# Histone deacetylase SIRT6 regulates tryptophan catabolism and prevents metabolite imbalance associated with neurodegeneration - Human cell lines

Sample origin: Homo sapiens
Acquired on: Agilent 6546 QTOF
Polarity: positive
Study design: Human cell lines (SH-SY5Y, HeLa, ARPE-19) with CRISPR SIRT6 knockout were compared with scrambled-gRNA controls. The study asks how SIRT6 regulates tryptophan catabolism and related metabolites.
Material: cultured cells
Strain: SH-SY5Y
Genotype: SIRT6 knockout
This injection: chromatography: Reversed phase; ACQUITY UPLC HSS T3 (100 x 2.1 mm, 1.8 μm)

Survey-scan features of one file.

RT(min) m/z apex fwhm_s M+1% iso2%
11.05 151.111 2.3e4 8 - -
11.07 257.172 2.6e4 5 - -
11.09 73.532 6.5e4 204 - -
11.09 414.331 5.2e4 4 - -
11.09 258.278 3.8e4 6 - -
11.09 669.203 3.8e4 5 - -
11.09 313.198 1.6e4 9 - -
11.12 83.060 2.2e4 365 - -
11.16 185.153 8.9e4 11 14 -
11.16 230.211 2.4e4 10 - -
11.16 167.143 1.9e4 10 - -
11.18 335.105 8.9e4 11 21 -
11.18 388.305 8.6e4 6 23 -
11.18 233.151 5.0e4 5 - -
11.18 193.158 4.1e4 5 - -
11.20 172.169 9.6e4 6 - -
11.22 222.169 8.0e4 6 16 -
11.22 250.201 5.6e4 4 - -
11.22 87.044 4.3e4 6 - -
11.22 243.099 3.6e4 4 - -
11.24 241.179 2.5e4 8 - -
11.24 758.684 1.6e4 123 - -
11.26 763.345 2.2e4 123 - -
11.28 250.177 9.3e4 11 16 -
11.28 228.195 8.0e4 11 15 -
11.28 214.252 3.5e4 6 - -
11.28 885.073 1.9e4 105 - -
11.28 966.979 1.6e4 138 - -
11.30 339.177 3.7e4 5 - -
11.30 199.180 3.5e4 6 - -
11.30 273.253 2.4e4 13 - -
11.32 61.039 8.0e4 471 - -
11.32 242.284 4.3e4 5 - -
11.32 297.130 3.9e4 5 - -
11.32 163.111 3.7e4 5 - -
11.32 239.127 2.3e4 5 - -
11.32 759.018 1.6e4 103 - -
11.34 342.227 2.0e4 5 - -
11.37 172.169 6.1e4 5 - -
11.37 228.268 3.6e4 8 - -
11.37 192.138 3.3e4 5 - -
11.39 224.146 1.4e5 5 19 -
11.39 941.974 3.2e4 187 - -
11.39 211.131 2.1e4 6 - -
11.39 181.122 1.8e4 5 - -
11.41 283.093 4.9e4 6 - -
11.41 306.169 3.5e4 6 - -
11.41 157.122 2.9e4 5 - -
11.41 207.135 2.9e4 8 - -
11.41 613.330 2.7e4 139 - -
11.41 261.111 2.2e4 6 - -
11.41 278.138 2.1e4 6 - -
11.41 826.396 1.7e4 114 - -
11.41 281.135 1.6e4 8 - -
11.43 198.185 6.9e4 6 15 -
11.43 237.146 1.6e4 6 - -
11.45 227.200 1.0e5 5 16 -
11.45 967.480 1.6e4 132 - -
11.47 159.166 2.0e4 5 - -
11.47 613.999 1.6e4 134 - -
11.47 884.738 1.6e4 99 - -
11.49 194.151 1.0e5 6 - -
11.49 255.158 3.6e4 6 - -
11.49 173.182 3.2e4 5 - -
11.49 294.240 2.2e4 5 - -
11.51 217.227 2.7e4 5 - -
11.53 184.169 1.1e5 6 - -
11.53 265.140 6.3e4 6 - -
11.53 415.051 2.5e4 5 - -
11.53 243.159 2.0e4 5 - -
11.57 916.732 2.9e4 129 - -
11.57 315.213 2.1e4 9 - -
11.60 181.122 2.7e4 5 - -
11.62 355.245 7.8e4 5 - -
11.62 333.263 3.7e4 5 - -
11.62 450.320 2.8e4 5 - -
11.62 251.173 2.6e4 5 - -
11.62 229.191 2.3e4 5 - -
11.64 180.136 8.7e4 5 - -
11.64 203.211 2.0e4 5 - -
11.68 251.125 4.8e4 5 - -
11.68 361.269 2.5e4 5 - -
11.68 370.294 2.3e4 10 - -
11.70 273.090 5.7e4 5 - -
11.70 930.983 3.5e4 188 - -
11.70 409.178 3.1e4 6 - -
11.70 274.092 2.3e4 16 - -
11.70 236.164 2.2e4 5 - -
11.70 241.191 1.9e4 5 - -
11.70 704.355 1.8e4 150 - -
11.70 659.239 1.7e4 175 - -
11.72 249.206 1.2e5 6 16 -
11.72 255.159 1.2e5 5 - -
11.72 277.140 7.9e4 6 18 -
11.72 300.216 6.6e4 6 - -
11.72 266.232 4.4e4 6 - -
11.72 239.164 4.4e4 6 - -
11.72 294.263 3.1e4 6 - -
11.72 293.114 2.5e4 5 - -
11.74 934.008 1.9e4 172 - -
11.74 194.152 1.8e4 5 - -
11.76 214.089 1.3e5 6 11 -
11.76 351.213 9.1e4 5 21 -
11.76 274.183 6.3e4 6 15 -
11.76 919.993 6.1e4 168 - -
11.76 455.383 3.1e4 5 - -
11.76 918.685 2.5e4 189 - -
11.76 931.485 2.2e4 177 - -
11.80 270.315 8.6e4 5 20 -
11.80 225.148 4.1e4 5 - -
11.83 930.482 3.7e4 184 - -
11.85 299.182 2.9e4 5 - -
11.85 337.234 2.8e4 8 - -
11.87 201.185 2.8e4 9 - -
11.87 980.994 2.6e4 140 98 -
11.89 919.491 6.4e4 165 - -
11.91 745.249 1.9e4 135 37 -
11.93 287.244 3.2e4 5 - -
11.93 90.055 2.9e4 371 - -
11.95 118.094 3.5e4 23 - -
11.95 229.119 3.2e4 5 - -
11.95 252.195 1.8e4 8 - -
11.97 300.289 5.3e4 5 - -
11.97 705.024 1.9e4 115 - -
11.99 304.175 1.3e5 6 - -
11.99 332.206 9.5e4 5 - -
11.99 274.183 6.9e4 6 - -
11.99 113.059 5.3e4 5 - -
12.01 277.179 1.3e5 5 - -
12.01 265.104 1.1e5 6 - -
12.01 278.159 9.3e4 4 - -
12.01 187.096 6.6e4 5 - -
12.01 306.190 6.0e4 6 - -
12.01 262.143 5.1e4 5 - -
12.01 920.494 3.9e4 169 25 -
12.01 201.196 3.7e4 5 - -
12.03 251.161 1.4e5 5 - -
12.03 211.169 4.8e4 6 - -
12.03 613.664 2.5e4 138 - -
12.05 233.151 7.9e4 5 - -
12.05 295.187 6.5e4 5 - -
12.05 137.132 3.4e4 6 - -
12.05 256.227 2.6e4 5 - -
12.05 193.158 2.5e4 5 - -
12.05 910.485 2.1e4 145 - -
12.05 81.070 1.7e4 6 - -
12.05 981.996 1.7e4 124 - -
12.08 309.203 6.0e4 5 - -
12.08 157.122 2.0e4 5 - -
12.08 110.008 1.7e4 169 - -
12.10 292.102 4.3e4 160 - -
12.10 371.326 2.7e4 5 - -
12.10 541.638 2.0e4 118 - -
12.10 704.690 2.0e4 153 - -
12.12 129.069 4.0e4 5 - -
12.12 812.957 2.8e4 154 - -
12.14 372.310 7.2e4 5 22 -
12.14 892.979 4.8e4 149 - -
12.14 194.117 4.1e4 9 21 -
12.14 152.070 3.9e4 5 - -
12.14 774.947 3.4e4 160 - -
12.16 449.148 4.7e4 10 23 -
12.16 446.310 4.0e4 5 - -
12.16 466.174 2.3e4 10 - -
12.16 213.148 2.2e4 6 - -
12.16 471.130 1.9e4 10 - -
12.16 189.091 1.8e4 6 - -
12.18 186.185 1.3e5 5 - -
12.18 302.305 1.8e4 6 - -
12.20 811.953 6.1e4 152 86 -
12.20 920.996 2.0e4 160 - -
12.22 242.284 2.4e4 9 - -
12.24 206.096 4.7e4 5 - -
12.24 268.154 4.4e4 5 - -
12.24 269.172 2.6e4 6 - -
12.24 229.119 2.1e4 6 - -
12.24 910.987 1.9e4 158 65 -
12.24 541.972 1.8e4 103 69 -
12.26 380.255 1.7e4 5 - -
12.28 774.445 5.9e4 152 - -
12.28 893.481 4.4e4 153 65 -
12.28 256.299 2.7e4 8 - -
12.28 595.655 2.0e4 142 98 -
12.28 219.137 1.9e4 5 - -
12.31 311.185 3.9e4 5 - -
12.31 333.166 3.7e4 5 - -
12.31 710.414 1.9e4 165 - -
12.31 327.007 1.9e4 6 - -
12.31 329.004 1.7e4 6 - -
12.31 947.451 1.6e4 118 - -
12.33 221.153 4.5e4 6 - -
12.35 209.153 2.9e4 6 - -
12.35 265.188 2.3e4 5 - -
12.35 243.206 1.8e4 9 - -
12.37 210.185 8.3e4 6 15 -
12.43 300.252 1.9e4 9 - -
12.45 205.122 9.3e4 6 - -
12.45 187.111 5.3e4 5 - -
12.45 890.654 3.3e4 173 - -
12.45 497.332 3.2e4 5 - -
12.45 277.177 3.1e4 6 - -
12.45 515.319 3.1e4 5 - -
12.45 919.688 1.7e4 198 - -
12.47 788.963 4.1e4 163 77 -
12.49 89.008 4.5e4 128 - -
12.51 773.944 7.0e4 164 - -
12.51 329.229 6.0e4 8 27 -
12.51 288.199 4.0e4 9 21 -
12.51 307.247 1.8e4 8 - -
12.54 216.138 1.2e5 5 17 -
12.54 238.120 2.5e4 5 - -
12.54 367.142 1.7e4 114 - -
12.54 124.964 1.7e4 128 - -
12.58 460.268 6.9e4 5 - -
12.58 437.192 5.2e4 5 - -
12.58 432.237 2.3e4 5 - -
12.58 891.657 1.8e4 162 - -
12.60 211.169 1.8e4 8 - -
12.60 925.505 1.6e4 165 - -
12.62 213.148 1.1e5 5 - -
12.62 195.138 6.8e4 5 - -
12.62 201.184 1.6e4 8 - -
12.64 366.139 9.1e4 178 - -
12.64 788.461 6.0e4 167 - -
12.64 69.993 4.5e4 135 - -
12.64 70.991 2.2e4 125 - -
12.64 328.356 2.1e4 8 - -
12.66 125.096 5.2e4 10 - -
12.66 323.146 4.3e4 6 - -
12.66 272.258 2.1e4 13 - -
12.66 111.117 2.0e4 9 - -
12.68 300.289 8.0e4 6 22 -
12.68 208.167 7.4e4 5 - -
12.68 242.284 7.0e4 8 17 -
12.68 172.169 2.7e4 5 - -
12.70 310.235 1.3e5 5 19 -
12.70 288.253 1.2e5 6 19 -
12.70 112.018 8.7e4 149 - -
12.70 295.190 6.8e4 6 - -
12.70 427.313 3.6e4 5 - -
12.72 250.216 1.1e5 10 20 -
12.72 83.085 5.9e4 10 - -
12.72 227.211 5.8e4 5 - -
12.72 125.132 2.3e4 9 - -
12.74 349.309 1.0e5 5 - -
12.74 291.242 9.0e4 10 23 -
12.74 213.148 5.9e4 6 - -
12.74 297.110 5.9e4 5 - -
12.74 121.101 5.9e4 10 - -
12.74 244.227 5.8e4 6 - -
12.74 92.503 5.4e4 128 - -
12.74 151.148 4.9e4 10 - -
12.74 109.101 4.6e4 10 - -
12.74 149.132 4.6e4 10 - -
12.74 249.182 3.9e4 10 - -
12.74 95.085 3.8e4 10 - -
12.74 107.085 2.4e4 10 - -
12.74 413.072 2.3e4 5 - -
12.77 285.203 1.4e5 5 15 -
12.77 71.085 9.0e4 5 - -
12.77 787.959 7.7e4 164 - -
12.77 219.195 7.5e4 5 - -
12.77 57.069 6.0e4 6 - -
12.77 280.247 5.3e4 5 - -
12.77 225.147 4.5e4 5 - -
12.77 203.164 4.5e4 5 - -
12.77 329.229 4.3e4 5 - -
12.77 236.221 4.1e4 5 - -
12.77 229.011 4.0e4 5 - -
12.77 308.279 3.6e4 5 - -
12.77 113.132 3.1e4 5 - -
12.77 925.003 2.3e4 145 - -
12.77 775.449 1.7e4 167 - -
12.79 639.223 2.2e4 160 - -
12.79 947.952 1.6e4 112 - -
12.81 287.125 5.3e4 5 - -
12.81 92.005 3.5e4 117 - -
12.81 547.471 2.5e4 178 - -
12.85 402.357 1.1e5 6 26 -
12.85 250.118 8.7e4 5 - -
12.85 288.198 6.8e4 6 - -
12.85 257.114 2.0e4 10 - -
12.85 235.132 1.7e4 10 - -
12.87 183.080 6.1e4 5 - -
12.87 328.357 3.4e4 8 26 -
12.87 118.094 3.2e4 28 - -
12.89 201.196 3.2e4 5 - -
12.91 91.008 5.7e4 138 - -
12.93 198.185 1.2e5 5 - -
12.93 337.234 1.1e5 5 21 -
12.93 360.310 6.9e4 5 21 -
12.93 197.153 5.5e4 6 - -
12.93 332.279 4.1e4 5 - -
12.95 332.330 1.4e5 6 27 -
12.95 129.127 5.6e4 5 - -
12.95 326.341 1.8e4 8 - -
12.97 400.280 5.1e4 5 - -
12.99 293.208 1.9e4 11 - -
12.99 316.284 1.6e4 10 - -
13.02 227.164 1.1e5 6 - -
13.02 428.372 1.6e4 5 - -
13.02 209.153 1.6e4 8 - -
13.04 214.216 6.3e4 5 15 -
13.04 360.216 3.0e4 5 - -
13.04 337.140 2.6e4 6 - -
13.04 372.346 2.0e4 5 - -
13.04 166.098 1.6e4 6 - -
13.06 270.315 5.9e4 13 20 -
13.08 924.501 2.2e4 154 - -
13.08 249.145 1.6e4 6 - -
13.10 249.182 1.2e5 6 18 -
13.10 272.258 8.1e4 6 17 -
13.10 227.200 5.4e4 6 - -
13.10 143.959 2.6e4 150 - -
13.10 244.227 2.5e4 6 - -
13.10 111.521 2.3e4 132 - -
13.14 337.234 1.3e5 6 23 -
13.14 332.279 2.9e4 6 - -
13.14 454.313 1.9e4 5 - -
13.14 360.310 1.8e4 6 - -
13.16 195.101 4.1e4 5 - -
13.18 199.169 4.1e4 5 - -
13.18 217.179 2.9e4 5 - -
13.18 111.117 2.4e4 5 - -
13.20 253.140 3.0e4 5 - -
13.22 337.104 2.6e4 5 - -
13.22 271.132 1.9e4 5 - -
13.25 326.377 9.8e4 6 29 -
13.25 281.210 1.8e4 6 - -
13.25 387.271 1.7e4 11 - -
13.33 297.082 7.3e4 5 - -
13.33 337.074 4.8e4 4 - -
13.33 223.063 4.4e4 5 - -
13.33 814.965 3.0e4 158 84 -
13.33 399.357 2.4e4 5 - -
13.33 421.339 1.8e4 5 - -
13.35 209.153 6.4e4 6 16 -
13.35 167.070 4.8e4 6 - -
13.35 105.033 1.9e4 5 - -
13.35 282.205 1.9e4 5 - -
13.37 236.198 1.7e4 8 - -
13.41 200.200 3.6e4 6 - -
13.41 236.029 2.3e4 5 - -
13.43 299.182 1.4e5 6 17 -
13.43 294.227 6.4e4 6 - -
13.43 322.258 3.5e4 6 27 -
13.43 277.200 1.9e4 5 - -
13.48 311.125 2.9e4 5 - -
13.50 887.561 1.7e4 178 - -
13.52 414.236 3.9e4 5 - -
13.54 430.388 6.3e4 5 32 -
13.54 824.526 1.7e4 180 - -
13.56 65.012 3.4e4 495 - -
13.56 387.271 2.7e4 5 - -
13.58 377.135 5.1e4 6 24 -
13.58 400.211 3.6e4 6 - -
13.58 253.179 3.0e4 5 - -
13.58 275.161 1.6e4 5 - -
13.60 279.158 2.4e4 6 - -
13.60 343.245 1.7e4 5 - -
13.60 255.193 1.6e4 5 - -
13.62 225.148 3.0e4 5 - -
13.66 262.180 9.3e4 5 - -
13.66 197.153 6.6e4 6 - -
13.66 221.153 1.7e4 6 - -
13.68 400.377 1.9e4 6 - -
13.70 200.200 1.1e5 6 15 -
13.70 352.230 4.7e4 8 27 -
13.73 338.341 1.6e4 40 - -
13.75 261.105 2.9e4 8 - -
13.75 283.090 2.1e4 15 - -
13.77 298.346 6.3e4 18 22 -
13.79 363.098 7.1e4 4 - -
13.79 325.142 6.0e4 4 - -
13.81 333.145 6.4e4 5 - -
13.81 356.221 4.3e4 5 - -
13.81 372.135 2.4e4 4 - -
13.81 807.499 2.3e4 208 - -
13.81 496.338 2.1e4 5 - -
13.81 302.214 2.0e4 6 - -
13.83 223.168 2.6e4 5 - -
13.83 826.457 1.7e4 159 - -
13.91 312.229 1.3e5 8 - -
13.91 267.171 1.1e5 8 15 -
13.91 289.153 1.1e5 8 17 -
13.91 291.252 2.4e4 11 - -
13.93 336.310 1.0e5 14 23 -
13.93 357.260 7.9e4 15 20 -
13.93 325.142 7.7e4 5 - -
13.93 370.200 6.4e4 6 - -
13.93 308.279 5.6e4 13 18 -
13.93 269.208 5.3e4 11 20 -
13.93 352.305 3.1e4 14 27 -
13.93 546.486 2.7e4 31 45 -
13.93 792.563 2.3e4 189 - -
13.93 309.181 1.9e4 5 - -
13.96 279.156 2.9e4 9 - -
13.96 281.172 2.0e4 11 - -
13.98 228.232 3.8e4 5 - -
14.02 327.156 8.3e4 5 - -
